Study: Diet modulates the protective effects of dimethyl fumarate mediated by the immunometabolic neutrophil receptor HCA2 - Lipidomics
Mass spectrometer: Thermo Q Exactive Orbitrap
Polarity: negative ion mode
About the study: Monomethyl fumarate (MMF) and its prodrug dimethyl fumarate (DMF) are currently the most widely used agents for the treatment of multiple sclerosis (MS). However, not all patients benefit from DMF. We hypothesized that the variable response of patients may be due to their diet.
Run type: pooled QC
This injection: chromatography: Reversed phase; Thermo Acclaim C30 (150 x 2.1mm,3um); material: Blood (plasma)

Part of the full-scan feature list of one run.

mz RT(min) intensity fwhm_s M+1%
752.525 10.25 6.4e5 15 -
1748.128 10.25 5.4e5 24 88
1800.142 10.25 3.7e5 21 -
796.577 10.25 2.4e5 18 -
2463.718 10.25 1.7e5 36 118
2490.725 10.25 1.6e5 18 -
2542.730 10.25 1.5e5 21 67
854.678 10.25 1.4e5 41 -
854.507 10.25 1.4e5 41 -
2433.736 10.25 1.4e5 21 -
2610.712 10.25 1.1e5 18 -
2503.712 10.25 1.1e5 14 -
1609.193 10.38 7.8e5 22 -
773.535 10.38 7.0e5 25 -
1721.159 10.38 6.0e5 15 -
877.646 10.38 4.9e5 15 -
1562.134 10.38 4.8e5 22 103
1611.199 10.38 4.7e5 11 -
955.555 10.38 4.4e5 11 -
2447.743 10.38 4.1e5 19 63
869.568 10.38 3.5e5 15 -
1745.167 10.38 3.5e5 11 106
2515.729 10.38 3.3e5 18 -
2445.737 10.38 3.3e5 29 -
2513.723 10.38 2.8e5 21 -
2557.719 10.38 1.5e5 15 88
2475.738 10.38 1.4e5 18 -
2499.741 10.38 1.2e5 18 -
2436.720 10.38 1.2e5 18 110
1629.167 10.38 1.1e5 22 -
864.613 10.43 7.4e5 19 44
728.561 10.43 7.4e5 19 37
801.615 10.43 5.0e5 19 -
836.583 10.43 4.8e5 22 62
2372.722 10.43 4.6e5 30 -
1656.141 10.43 3.0e5 39 -
1008.542 10.43 3.0e5 22 -
2347.717 10.43 2.8e5 18 115
2471.746 10.43 2.6e5 29 146
1671.144 10.43 2.3e5 25 -
2422.741 10.43 2.1e5 46 -
2534.717 10.43 1.5e5 19 -
2480.727 10.43 1.5e5 19 -
1606.122 10.50 8.0e5 15 101
1584.120 10.50 7.3e5 22 115
1647.146 10.50 6.3e5 18 88
2465.716 10.50 3.1e5 25 107
1574.171 10.50 3.0e5 15 -
1576.159 10.50 1.8e5 18 -
2416.709 10.50 1.8e5 22 -
1578.165 10.56 7.6e5 15 72
1555.127 10.56 5.3e5 14 -
2407.717 10.56 3.4e5 15 -
1603.169 10.56 3.2e5 40 -
673.481 10.56 1.9e5 14 -
750.545 10.62 7.5e5 14 -
821.566 10.62 7.4e5 14 40
2460.697 10.62 6.8e5 19 77
804.455 10.62 6.3e5 14 -
886.581 10.62 4.3e5 14 -
281.248 10.62 3.5e5 14 -
1581.140 10.62 2.9e5 14 107
1646.167 10.62 2.4e5 39 -
2341.706 10.62 1.6e5 15 -
845.612 10.68 4.4e5 18 -
2442.726 10.74 7.3e5 21 72
2467.732 10.74 6.0e5 40 110
808.551 10.74 4.9e5 17 -
1628.178 10.74 2.6e5 22 -
795.517 10.80 6.5e5 14 -
1610.137 10.80 4.8e5 14 80
2499.777 10.80 4.4e5 17 80
854.435 10.80 3.8e5 14 -
1602.141 10.80 3.1e5 14 -
1681.181 10.80 2.8e5 14 -
1689.189 10.80 2.2e5 27 -
303.233 10.80 1.6e5 17 -
269.534 10.80 1.1e5 23 -
871.577 10.86 6.7e5 17 -
1678.202 10.86 6.3e5 14 101
2517.757 10.86 4.9e5 17 181
274.981 10.86 3.4e5 14 -
275.092 10.86 3.1e5 14 -
274.869 10.86 2.3e5 14 -
741.591 10.86 2.3e5 14 -
821.593 10.86 2.0e5 24 -
984.552 10.86 1.9e5 14 -
949.597 10.86 1.4e5 17 -
936.598 10.91 6.0e5 17 55
1656.159 10.91 3.6e5 14 60
700.526 10.91 3.1e5 31 51
912.552 10.91 2.0e5 13 -
1560.125 10.91 1.4e5 35 -
726.539 10.96 2.4e5 31 -
2613.753 10.96 2.2e5 13 -
1777.158 11.02 7.8e5 10 -
2483.745 11.02 6.7e5 13 84
2563.738 11.02 4.2e5 23 -
840.609 11.02 3.9e5 27 -
1701.166 11.02 3.1e5 25 -
